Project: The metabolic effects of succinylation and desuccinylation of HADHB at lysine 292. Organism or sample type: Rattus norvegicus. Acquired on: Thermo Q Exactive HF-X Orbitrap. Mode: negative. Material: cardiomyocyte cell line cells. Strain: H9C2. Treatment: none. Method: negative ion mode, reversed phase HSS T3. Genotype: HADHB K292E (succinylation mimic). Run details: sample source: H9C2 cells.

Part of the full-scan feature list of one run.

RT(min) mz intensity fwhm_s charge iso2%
6.26 291.1234 1.2e6 4 - -
6.26 267.1726 9.5e5 5 - -
6.26 601.3219 9.5e5 7 - -
6.26 795.5469 9.0e5 9 - -
6.26 283.2493 8.3e5 10 - -
6.26 210.0763 8.0e5 4 - -
6.26 284.1950 7.7e5 16 - -
6.27 307.1546 2.6e6 7 - -
6.27 434.2130 2.1e6 4 1 -
6.27 299.1853 1.6e6 11 - -
6.27 297.1015 1.5e6 3 - -
6.27 279.0913 1.1e6 5 - -
6.27 224.1651 1.0e6 4 - -
6.27 127.0755 1.0e6 8 - -
6.27 779.5679 9.7e5 6 - -
6.27 886.5550 9.1e5 13 - -
6.27 253.0748 8.7e5 5 - -
6.27 203.1432 8.5e5 3 - -
6.27 572.2929 8.3e5 12 - -
6.27 172.1417 6.8e5 17 - -
6.27 133.0647 6.6e5 5 - -
6.27 291.1608 6.1e5 8 - -
6.27 892.6077 6.0e5 8 - -
6.29 309.1705 5.9e6 7 1 -
6.29 456.3349 4.7e6 5 1 -
6.29 223.1329 3.8e6 6 - -
6.29 247.1700 3.2e6 5 - -
6.29 394.3042 2.6e6 4 - -
6.29 269.1395 1.9e6 6 - -
6.29 373.0438 1.8e6 15 1 -
6.29 437.3433 1.7e6 5 - -
6.29 411.2788 8.9e5 6 - -
6.29 267.1227 8.4e5 3 - -
6.29 123.0078 7.7e5 5 - -
6.29 137.0345 6.8e5 14 - -
6.29 85.0283 6.0e5 17 - -
6.29 117.9324 6.0e5 3 - -
6.30 251.1642 3.7e6 15 - -
6.30 243.1956 3.5e6 7 1 -
6.30 789.6078 2.8e6 20 - -
6.30 343.2127 2.5e6 11 - -
6.30 840.5758 1.9e6 25 - -
6.30 598.3096 1.8e6 31 - -
6.30 209.1183 1.7e6 6 - -
6.30 608.3075 1.5e6 5 - -
6.30 823.6214 8.7e5 4 - -
6.30 477.3130 7.4e5 3 - -
6.30 316.2571 7.3e5 7 - -
6.30 436.2836 6.5e5 10 - -
6.30 102.0550 5.6e5 14 - -
6.31 582.3747 2.5e6 31 - -
6.31 279.1591 1.3e6 14 - -
6.31 764.5987 1.3e6 5 - -
6.31 739.5394 1.0e6 20 - -
6.31 365.2665 9.8e5 15 - -
6.31 243.0094 9.7e5 15 - -
6.32 247.0972 3.1e6 4 - -
6.32 496.2691 1.9e6 25 - -
6.32 794.5468 1.6e6 24 - -
6.32 698.5157 1.0e6 10 - -
6.34 465.1681 4.3e6 7 1 35
6.34 621.3008 2.0e6 22 - -
6.34 375.0232 1.9e6 7 - -
6.34 219.1022 1.8e6 6 - -
6.34 181.1224 1.0e6 15 - -
6.34 867.5947 6.9e5 13 - -
6.34 297.2791 6.2e5 7 - -
6.35 791.5618 5.7e6 29 - -
6.35 424.2474 5.2e6 6 1 -
6.35 429.1915 2.6e6 7 - -
6.35 111.0803 2.4e6 5 - -
6.35 205.0477 2.1e6 5 - -
6.35 843.5923 1.6e6 28 - -
6.35 101.0597 1.5e6 11 - -
6.35 830.5928 1.5e6 25 - -
6.35 752.5547 1.5e6 8 - -
6.35 125.0960 1.4e6 5 - -
6.35 445.1893 1.3e6 17 - -
6.35 109.0646 1.2e6 4 - -
6.35 208.1334 9.2e5 4 - -
6.35 293.1374 8.2e5 4 - -
6.35 133.0493 5.0e5 11 - -
6.36 502.2688 1.9e6 4 - -
6.36 744.5520 1.4e6 24 - -
6.36 453.0101 1.3e6 13 - -
6.36 806.5846 9.3e5 14 - -
6.36 258.1499 9.0e5 4 - -
6.36 585.3048 8.8e5 4 - -
6.37 436.3377 6.6e6 7 - -
6.37 242.1442 5.6e6 6 - -
6.37 597.3056 5.5e6 37 - -
6.37 437.3386 4.4e6 5 - -
6.37 776.5613 3.7e6 28 - -
6.37 724.5276 3.5e6 25 1 -
6.37 201.1483 2.5e6 7 - -
6.37 193.1230 2.2e6 8 - -
6.37 767.5356 2.2e6 15 - -
6.37 217.0865 1.9e6 4 - -
6.37 351.2165 1.7e6 8 - -
6.37 788.5354 1.5e6 22 1 -
